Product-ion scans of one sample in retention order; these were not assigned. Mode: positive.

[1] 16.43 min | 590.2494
> 70 %: 231.061 / 273.071 / 388.097
30–70 %: 136.074 / 158.045 / 201.124 / 203.064 / 203.136 / 342.094
10–30 %: 115.087 / 129.068 / 130.053 / 173.130 / 187.107 / 197.129 / 215.139 / 217.086 / 229.155 / 316.161 / 344.131 / 360.105 / 370.086

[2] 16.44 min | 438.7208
> 70 %: 120.081 / 136.076
30–70 %: 165.054 / 182.082
10–30 %: 102.054 / 110.073 / 116.072 / 121.083 / 123.043 / 129.102 / 132.102 / 137.076 / 173.127 / 187.142 / 197.125 / 201.120 / 217.133 / 229.117 / 229.158 / 231.123 / 247.129 / 329.146

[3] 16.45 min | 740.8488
> 70 %: 189.123 / 290.171
10–30 %: 132.105 / 187.105 / 189.086 / 190.126 / 272.124 / 291.176 / 646.778
≤ 10 %: 159.077 / 161.092 / 171.078 / 215.137 / 231.096 / 244.124 / 263.138 / 273.129 / 286.191 / 419.171 / 647.279 / 662.288 / 738.362

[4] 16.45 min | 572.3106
> 70 %: 229.155
10–30 %: 200.140 / 230.156 / 245.076
≤ 10 %: 120.081 / 129.103 / 143.125 / 183.153 / 197.128 / 201.128 / 213.121 / 215.110 / 215.139 / 217.081 / 227.067 / 228.138 / 230.110 / 242.149 / 244.130 / 256.164 / 316.153 / 391.204

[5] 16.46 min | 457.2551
> 70 %: 132.102
30–70 %: 113.071 / 115.085 / 136.076 / 168.077 / 199.178 / 264.097
10–30 %: 110.071 / 120.083 / 129.101 / 133.106 / 169.063 / 183.115 / 185.165 / 229.117 / 229.150 / 233.114 / 265.100 / 265.133 / 272.163 / 284.123 / 309.121

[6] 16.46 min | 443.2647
> 70 %: 229.154
30–70 %: 187.107
10–30 %: 183.150
≤ 10 %: 110.071 / 115.086 / 120.080 / 129.103 / 136.074 / 142.090 / 153.109 / 159.087 / 173.128 / 187.145 / 197.129 / 199.072 / 199.181 / 211.143 / 219.137 / 227.062 / 230.159 / 243.136 / 287.147

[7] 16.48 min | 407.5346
> 70 %: 136.075
30–70 %: 120.080 / 165.056 / 182.081 / 251.102
10–30 %: 110.072 / 118.086 / 119.052 / 121.082 / 123.044 / 137.077 / 183.081 / 215.139 / 217.131 / 239.133 / 260.123 / 278.183 / 302.133 / 303.141 / 356.188 / 380.182
≤ 10 %: 285.134

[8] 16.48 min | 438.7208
> 70 %: 136.075 / 182.080
30–70 %: 120.081 / 165.054 / 437.204
10–30 %: 110.070 / 116.069 / 129.099 / 137.078 / 171.076 / 173.059 / 183.084 / 187.089 / 201.123 / 217.128 / 226.116 / 245.123 / 260.207 / 267.107 / 272.151 / 300.171 / 336.155

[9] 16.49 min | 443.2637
> 70 %: 229.153
30–70 %: 132.101 / 187.109
10–30 %: 115.051 / 119.052 / 120.080 / 127.086 / 129.066 / 136.076 / 142.085 / 143.123 / 157.063 / 167.087 / 169.096 / 171.113 / 173.129 / 201.122 / 215.140 / 227.069 / 230.157 / 243.129 / 295.102

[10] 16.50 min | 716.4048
> 70 %: 496.238 / 500.309 / 514.253
30–70 %: 280.164 / 298.175 / 383.154 / 401.165 / 411.257 / 450.233 / 468.246 / 478.227 / 497.242 / 609.323 / 627.332
10–30 %: 136.076 / 281.170 / 296.131 / 365.143 / 402.170 / 422.162 / 501.309 / 535.262

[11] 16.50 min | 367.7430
> 70 %: 157.133 / 235.119
30–70 %: 185.129 / 306.155
10–30 %: 109.101 / 110.075 / 120.081 / 129.106 / 132.102 / 157.163 / 160.096 / 166.059 / 181.110 / 207.123 / 209.103 / 230.151 / 236.126 / 237.098 / 244.150 / 252.148 / 280.159 / 365.141

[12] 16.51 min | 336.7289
> 70 %: 129.102 / 143.118
30–70 %: 240.133 / 260.195
10–30 %: 120.080 / 130.097 / 144.122 / 147.111 / 166.086 / 171.113 / 215.140 / 241.134 / 243.134 / 243.171 / 258.144
≤ 10 %: 97.039 / 114.060 / 142.088 / 158.097 / 173.137 / 203.974 / 214.082

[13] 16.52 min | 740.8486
> 70 %: 290.170
30–70 %: 189.124
10–30 %: 159.074 / 187.109 / 189.085 / 203.103 / 215.134 / 229.152 / 291.173
≤ 10 %: 132.101 / 137.084 / 143.116 / 190.090 / 215.105 / 227.253 / 272.129 / 273.129 / 341.207 / 403.245 / 534.204 / 619.968 / 738.370

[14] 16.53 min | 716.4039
> 70 %: 496.238 / 500.307 / 514.251
30–70 %: 185.092 / 280.165 / 298.177 / 383.154 / 411.259 / 450.238 / 478.230 / 501.310 / 609.325 / 627.333
10–30 %: 167.080 / 227.179 / 259.107 / 401.164 / 422.163 / 497.237 / 498.248 / 515.249 / 628.338

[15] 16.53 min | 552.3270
> 70 %: 143.118 / 171.111
30–70 %: 245.185 / 401.703 / 467.257 / 467.759
10–30 %: 102.055 / 120.082 / 129.098 / 132.100 / 189.085 / 201.125 / 202.124 / 243.135 / 267.133 / 326.200 / 345.171 / 354.165 / 374.723 / 387.712 / 423.741 / 468.252

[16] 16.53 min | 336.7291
> 70 %: 129.103
30–70 %: 143.118 / 240.136
10–30 %: 110.071 / 116.056 / 130.066 / 130.103 / 144.121 / 147.110 / 159.090 / 197.129 / 199.181 / 201.119 / 215.136 / 234.874 / 243.164 / 253.166 / 260.200 / 261.196 / 276.160
≤ 10 %: 123.046 / 303.203

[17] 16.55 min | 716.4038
> 70 %: 298.178 / 496.240 / 500.308 / 514.253
30–70 %: 167.082 / 259.103 / 280.164 / 365.148 / 383.157 / 394.171 / 401.168 / 411.264 / 422.165 / 468.246 / 478.230 / 501.304 / 627.336
10–30 %: 120.083 / 184.107 / 230.115 / 383.264 / 384.158

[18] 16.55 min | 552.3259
> 70 %: 171.113
30–70 %: 120.082 / 143.118 / 245.184 / 467.256
10–30 %: 132.102 / 166.085 / 187.109 / 187.143 / 189.085 / 201.118 / 229.150 / 267.133 / 312.201 / 318.139 / 326.198 / 326.705 / 331.164 / 345.164 / 354.162 / 371.191 / 467.756

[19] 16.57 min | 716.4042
> 70 %: 258.107
30–70 %: 496.240 / 500.306 / 514.252
10–30 %: 120.081 / 166.086 / 187.071 / 213.085 / 223.105 / 230.110 / 259.104 / 280.167 / 298.178 / 316.226 / 329.143 / 383.157 / 401.164 / 411.253 / 468.250 / 486.252 / 501.308 / 627.345

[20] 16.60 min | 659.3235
> 70 %: 202.082 / 365.146
30–70 %: 136.076
10–30 %: 185.057 / 249.159 / 277.154 / 295.163 / 320.124 / 337.150 / 366.147 / 478.231
≤ 10 %: 137.077 / 174.087 / 203.085 / 215.139 / 229.157 / 250.120 / 321.126 / 348.125 / 433.206 / 434.203 / 450.239

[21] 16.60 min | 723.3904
> 70 %: 185.165 / 213.159
10–30 %: 214.164 / 272.173 / 300.193 / 303.131 / 460.245
≤ 10 %: 186.167 / 215.143 / 222.095 / 229.160 / 255.172 / 258.110 / 286.141 / 357.168 / 367.162 / 368.214 / 497.270 / 573.251 / 681.272 / 719.877 / 720.365

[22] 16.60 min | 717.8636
> 70 %: 258.106 / 329.145
10–30 %: 166.085 / 185.162 / 212.106 / 213.159 / 223.108 / 229.156 / 259.113 / 272.171 / 286.104 / 301.150 / 302.152 / 310.136 / 425.167 / 496.243 / 500.306 / 514.257 / 518.229 / 538.248 / 628.335 / 716.322

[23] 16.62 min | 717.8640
> 70 %: 329.145
30–70 %: 258.108
10–30 %: 185.163 / 213.161 / 223.109 / 284.121 / 301.149 / 302.154 / 330.147 / 553.790 / 554.270
≤ 10 %: 143.087 / 166.088 / 272.172 / 300.192 / 310.138 / 331.142 / 425.170 / 460.231 / 514.242 / 627.331 / 635.810

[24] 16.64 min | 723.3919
> 70 %: 213.159
30–70 %: 185.165
10–30 %: 214.161 / 300.194
≤ 10 %: 128.926 / 129.111 / 186.168 / 215.140 / 229.154 / 244.127 / 263.140 / 272.171 / 301.194 / 414.235 / 431.172 / 460.234 / 490.209 / 497.268 / 609.304 / 691.343 / 720.375 / 723.389

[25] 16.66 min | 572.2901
> 70 %: 250.118
30–70 %: 136.075 / 278.112
10–30 %: 120.081 / 182.081 / 191.083 / 226.119 / 233.091 / 251.123 / 261.088 / 295.164 / 391.197
≤ 10 %: 129.101 / 146.061 / 172.077 / 183.148 / 229.122 / 229.154 / 232.107 / 249.158 / 362.166 / 373.189

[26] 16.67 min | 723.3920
> 70 %: 213.160
30–70 %: 185.164
10–30 %: 186.168 / 214.161 / 300.192
≤ 10 %: 182.080 / 189.129 / 216.096 / 234.917 / 244.132 / 272.174 / 273.175 / 275.131 / 360.157 / 383.235 / 388.699 / 414.237 / 460.249 / 465.118 / 468.257 / 515.274 / 568.279

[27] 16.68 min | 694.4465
> 70 %: 251.150 / 379.209 / 563.329
30–70 %: 110.070 / 215.137 / 223.157 / 361.195 / 492.290
10–30 %: 129.102 / 182.083 / 187.106 / 202.084 / 242.148 / 252.156 / 342.125 / 380.213 / 413.168 / 426.272 / 427.261 / 444.280 / 445.279 / 493.286

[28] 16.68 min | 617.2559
> 70 %: 166.086
30–70 %: 185.165 / 213.161
10–30 %: 120.082 / 121.084 / 136.077 / 186.168 / 187.105 / 187.145 / 215.138 / 226.080 / 263.135 / 277.119 / 279.143 / 345.141 / 348.121 / 359.128 / 366.130 / 430.696 / 453.212 / 465.199 / 485.727

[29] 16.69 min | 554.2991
> 70 %: 173.128 / 189.086 / 201.124
30–70 %: 161.091 / 166.086 / 267.133 / 270.145 / 318.145
10–30 %: 116.071 / 120.081 / 143.081 / 171.077 / 174.130 / 249.121 / 268.135 / 288.154 / 336.156 / 354.164
≤ 10 %: 129.101 / 136.074 / 202.123 / 371.191

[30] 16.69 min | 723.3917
> 70 %: 185.164 / 213.160
10–30 %: 120.061 / 136.077 / 186.166 / 197.124 / 214.167 / 245.180 / 263.140 / 300.191 / 389.236 / 460.237 / 554.276
≤ 10 %: 122.903 / 127.021 / 129.103 / 212.862 / 256.134 / 376.173 / 420.183 / 685.799 / 710.848

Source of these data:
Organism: Homo sapiens
Acquired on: maXis
Material: sputum
Clinical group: cystic fibrosis
Method: maXis instrument, HPLC
Title: CF sputum HPLC CF v non-CF maxis
